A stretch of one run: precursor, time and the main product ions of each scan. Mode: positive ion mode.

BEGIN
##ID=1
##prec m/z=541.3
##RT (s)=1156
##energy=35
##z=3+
m/z	relative abundance
456.2	3
491.7	15
497.8	3
509.9	11
525.9	5
583.4	3
680.3	3
736.8	100
737.5	18
END

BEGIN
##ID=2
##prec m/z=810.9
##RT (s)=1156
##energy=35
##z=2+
m/z	relative abundance
308.2	3
665.8	6
666.4	8
680.1	57
681.0	6
722.6	15
723.4	3
727.5	4
728.5	3
736.6	100
737.4	18
788.2	18
789.0	5
793.2	9
794.1	3
801.7	6
994.5	5
1065.5	9
1066.5	3
1164.6	21
1165.6	11
1166.5	2
1221.6	7
1222.6	4
END

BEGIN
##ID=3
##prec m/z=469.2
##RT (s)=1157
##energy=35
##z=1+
m/z	relative abundance
163.1	5
271.2	4
289.2	8
306.6	5
307.3	7
322.3	3
331.1	3
377.7	2
396.9	3
432.9	22
451.1	100
END

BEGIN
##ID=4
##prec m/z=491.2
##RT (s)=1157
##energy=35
m/z	relative abundance
145.0	3
177.1	36
185.0	6
195.2	4
267.3	3
287.2	4
329.0	74
338.4	11
339.2	34
343.2	4
347.1	53
367.1	3
383.2	4
389.1	6
410.3	3
429.2	73
431.1	7
445.3	81
448.5	2
473.2	100
474.2	3
END

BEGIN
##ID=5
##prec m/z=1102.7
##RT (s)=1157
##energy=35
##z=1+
m/z	relative abundance
339.2	9
391.3	6
456.2	3
485.3	21
486.3	21
487.2	6
504.3	9
514.3	4
536.3	3
537.3	3
598.4	3
607.4	10
608.4	6
619.5	2
632.4	5
633.4	3
647.3	40
648.3	21
665.3	100
666.3	74
745.5	4
746.4	3
834.5	5
860.6	3
875.3	3
891.6	7
892.4	17
893.4	3
970.5	5
971.5	7
989.5	6
1043.3	10
1044.5	18
1074.6	4
1083.7	22
1084.7	31
END

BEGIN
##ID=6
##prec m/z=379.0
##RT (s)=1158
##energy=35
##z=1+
m/z	relative abundance
310.0	29
311.0	100
END

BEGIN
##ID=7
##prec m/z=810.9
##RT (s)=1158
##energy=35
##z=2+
m/z	relative abundance
308.2	3
666.1	13
679.9	33
680.5	22
722.6	13
727.6	2
728.3	4
736.6	100
737.5	9
788.1	21
788.9	2
793.0	8
793.8	5
801.8	3
994.5	3
1065.5	8
1066.6	5
1164.5	20
1165.5	9
1221.6	8
1222.6	4
END

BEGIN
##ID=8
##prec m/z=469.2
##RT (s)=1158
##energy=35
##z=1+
m/z	relative abundance
162.9	2
261.0	3
289.3	4
307.0	19
342.7	2
356.2	2
371.2	4
414.8	3
432.1	3
433.1	27
451.0	100
END

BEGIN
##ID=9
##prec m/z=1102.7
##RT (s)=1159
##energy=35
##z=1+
m/z	relative abundance
339.1	7
357.2	3
372.3	4
391.3	4
422.4	2
485.4	20
486.4	21
487.2	4
504.3	6
514.6	3
536.3	4
607.3	9
608.3	6
632.5	3
647.3	26
648.3	28
665.3	100
666.3	86
713.3	2
745.4	3
746.5	5
834.3	3
835.3	3
873.4	3
874.7	2
876.4	2
891.5	4
892.4	19
893.4	5
971.4	6
989.5	5
1043.4	7
1044.5	17
1073.9	2
1083.6	18
1084.6	38
END

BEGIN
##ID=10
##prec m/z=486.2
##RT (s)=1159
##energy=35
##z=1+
m/z	relative abundance
289.1	2
306.9	12
433.0	12
451.1	96
468.2	10
468.9	100
476.6	3
END

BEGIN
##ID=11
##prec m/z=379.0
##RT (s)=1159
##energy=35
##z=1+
m/z	relative abundance
310.0	29
311.0	100
END

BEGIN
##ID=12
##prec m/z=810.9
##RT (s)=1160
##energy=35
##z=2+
m/z	relative abundance
308.3	3
439.3	3
456.3	2
666.1	20
671.4	3
680.0	73
680.9	6
722.7	19
723.5	2
727.7	8
728.5	3
736.4	100
737.0	71
788.2	29
789.0	2
792.8	2
793.5	10
801.7	6
994.4	7
995.6	4
1065.5	11
1066.4	4
1164.6	26
1165.5	13
1166.6	3
1221.6	12
1222.6	7
END

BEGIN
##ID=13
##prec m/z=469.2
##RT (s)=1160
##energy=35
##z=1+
m/z	relative abundance
163.1	3
224.3	2
289.3	7
307.1	17
308.2	6
330.9	3
335.6	2
350.2	2
382.7	2
386.3	2
408.2	2
428.9	3
431.4	3
432.8	17
441.3	6
450.5	38
451.2	100
452.0	4
460.7	6
END

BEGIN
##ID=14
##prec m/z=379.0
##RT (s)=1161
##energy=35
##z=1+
m/z	relative abundance
310.0	31
310.9	100
END

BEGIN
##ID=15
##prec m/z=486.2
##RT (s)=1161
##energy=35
m/z	relative abundance
163.1	3
307.1	8
403.3	2
415.4	3
433.0	11
451.1	90
457.3	3
468.0	10
468.9	100
END

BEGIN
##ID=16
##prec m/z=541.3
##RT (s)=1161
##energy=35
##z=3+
m/z	relative abundance
379.2	2
482.0	5
483.4	2
491.7	18
498.0	2
509.7	11
510.3	3
526.2	7
583.0	3
680.1	3
736.7	100
737.5	25
END

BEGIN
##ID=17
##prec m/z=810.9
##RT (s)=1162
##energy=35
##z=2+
m/z	relative abundance
308.3	6
421.2	3
439.2	3
456.3	3
538.3	3
555.3	3
626.3	2
666.1	23
667.0	3
671.6	2
680.1	87
680.9	11
722.7	22
727.7	6
736.4	100
737.0	84
764.2	2
780.2	2
788.1	29
789.1	3
792.9	7
793.7	15
794.5	4
801.9	9
994.5	8
995.5	2
1065.6	14
1066.6	7
1067.5	3
1111.7	2
1164.5	28
1165.5	13
1166.5	3
1221.6	9
1222.6	8
1223.6	2
END

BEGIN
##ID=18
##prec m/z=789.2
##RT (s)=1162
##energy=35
m/z	relative abundance
317.1	2
318.1	17
333.1	100
375.1	5
465.1	6
495.0	9
627.0	4
657.0	18
END

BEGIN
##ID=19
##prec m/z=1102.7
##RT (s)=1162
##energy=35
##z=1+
m/z	relative abundance
311.4	2
339.2	6
340.2	2
357.2	3
372.3	3
391.2	2
392.3	3
485.4	17
486.3	25
487.2	3
504.2	4
505.4	3
514.4	4
536.5	3
598.3	3
607.3	9
608.3	8
632.4	3
633.5	4
647.2	26
648.3	27
665.3	91
666.4	100
860.5	2
875.4	4
891.7	6
892.5	13
893.4	5
971.6	9
989.6	7
1043.4	5
1044.4	24
1073.5	2
1074.3	4
1083.6	12
1084.7	45
END

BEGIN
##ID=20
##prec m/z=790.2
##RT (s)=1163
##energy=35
m/z	relative abundance
295.2	5
297.0	2
318.2	17
318.9	19
333.2	100
334.2	93
344.2	7
376.4	3
386.0	5
465.3	5
466.1	28
478.0	4
495.5	7
496.1	5
508.2	5
538.2	2
541.5	3
556.2	6
577.5	3
623.1	4
627.1	14
627.9	23
656.1	9
657.9	18
736.2	3
741.1	7
760.5	9
767.5	8
779.3	6
END

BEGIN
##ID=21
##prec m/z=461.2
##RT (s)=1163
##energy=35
m/z	relative abundance
145.0	3
152.0	6
177.1	100
195.1	19
210.9	7
233.1	8
235.3	2
243.3	7
244.3	3
254.3	4
258.3	2
261.1	3
277.6	4
282.3	3
298.9	52
312.1	4
314.4	6
315.2	5
321.0	3
329.8	5
338.2	8
339.1	69
341.5	5
366.9	4
371.1	7
387.9	16
396.4	15
405.5	2
415.1	23
425.4	17
436.2	3
438.4	14
443.1	19
446.8	18
447.4	18
END

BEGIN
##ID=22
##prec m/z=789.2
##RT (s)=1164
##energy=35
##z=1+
m/z	relative abundance
317.1	3
318.2	15
333.1	100
375.2	6
465.2	8
495.1	9
627.1	8
657.0	16
END

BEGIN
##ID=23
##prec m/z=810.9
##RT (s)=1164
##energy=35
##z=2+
m/z	relative abundance
308.4	4
666.0	15
680.1	63
722.6	15
727.7	5
736.6	100
737.4	9
788.1	26
793.2	8
793.9	3
801.8	5
994.3	5
995.3	2
1065.5	10
1066.5	3
1164.5	18
1165.5	9
1166.5	3
1221.6	8
1222.6	5
END

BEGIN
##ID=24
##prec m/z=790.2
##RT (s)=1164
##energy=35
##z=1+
m/z	relative abundance
301.2	5
318.1	19
319.1	12
333.2	100
334.2	87
344.1	2
375.2	8
376.4	5
399.1	5
465.1	19
466.2	19
478.3	2
495.2	4
496.2	14
507.5	4
578.8	2
622.5	5
627.1	17
628.2	19
657.3	4
657.9	22
684.2	3
749.8	11
763.1	5
771.9	3
END

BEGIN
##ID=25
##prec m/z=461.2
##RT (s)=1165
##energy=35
m/z	relative abundance
144.8	5
177.1	94
195.2	21
243.3	27
255.4	5
257.1	9
263.1	3
266.0	12
284.4	3
299.0	52
301.3	15
312.3	8
316.1	3
319.7	8
330.4	3
337.3	4
339.0	85
339.6	5
359.3	5
400.0	8
402.3	17
403.4	20
407.2	5
414.7	11
417.4	23
425.3	100
429.9	9
438.7	17
443.6	19
445.4	9
446.6	32
447.3	13
448.1	12
452.8	40
END

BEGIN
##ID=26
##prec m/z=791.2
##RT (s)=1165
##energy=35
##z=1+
m/z	relative abundance
333.2	59
334.0	61
335.1	29
376.3	19
377.6	6
385.2	7
400.0	5
466.3	18
467.2	7
470.0	2
479.0	4
490.7	6
495.6	18
528.3	2
560.3	5
569.3	12
624.4	4
627.8	7
629.1	10
634.2	56
652.3	9
659.0	32
677.6	7
689.5	14
692.8	26
701.1	15
716.7	9
746.4	2
748.4	8
763.4	6
765.7	100
766.6	8
768.1	10
END

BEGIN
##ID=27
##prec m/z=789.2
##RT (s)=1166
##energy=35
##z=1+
m/z	relative abundance
317.1	3
318.1	14
333.2	100
375.2	6
465.2	12
477.4	2
495.1	12
627.1	11
656.9	16
END

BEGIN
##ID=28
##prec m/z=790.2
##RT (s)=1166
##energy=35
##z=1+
m/z	relative abundance
318.2	9
333.2	100
334.3	3
375.1	10
465.2	16
477.1	2
495.0	10
627.0	13
657.0	17
END

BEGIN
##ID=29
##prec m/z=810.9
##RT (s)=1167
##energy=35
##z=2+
m/z	relative abundance
308.2	2
626.3	2
666.2	14
680.1	50
681.0	7
722.7	14
728.5	2
736.6	100
737.5	7
780.3	2
788.1	18
789.1	3
792.8	2
793.4	5
794.2	3
801.7	6
994.4	4
995.5	2
1065.5	8
1066.5	3
1164.5	18
1165.6	10
1166.6	2
1221.6	9
1222.7	5
END

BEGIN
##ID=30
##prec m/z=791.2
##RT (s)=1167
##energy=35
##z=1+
m/z	relative abundance
244.9	6
317.3	9
318.2	6
319.3	9
333.2	100
334.1	78
335.1	60
375.2	17
408.4	17
465.5	6
467.1	26
478.0	8
496.8	20
537.3	8
538.2	11
575.3	9
591.2	13
615.2	5
624.3	27
629.1	17
634.1	35
641.2	21
651.8	16
652.4	8
658.6	26
659.2	8
677.6	14
691.6	9
716.0	18
717.1	11
762.3	49
763.9	6
765.6	84
770.5	7
774.3	6
776.7	8
END

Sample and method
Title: Comparison of leaf metabolites among spinach varieties 2
Accession: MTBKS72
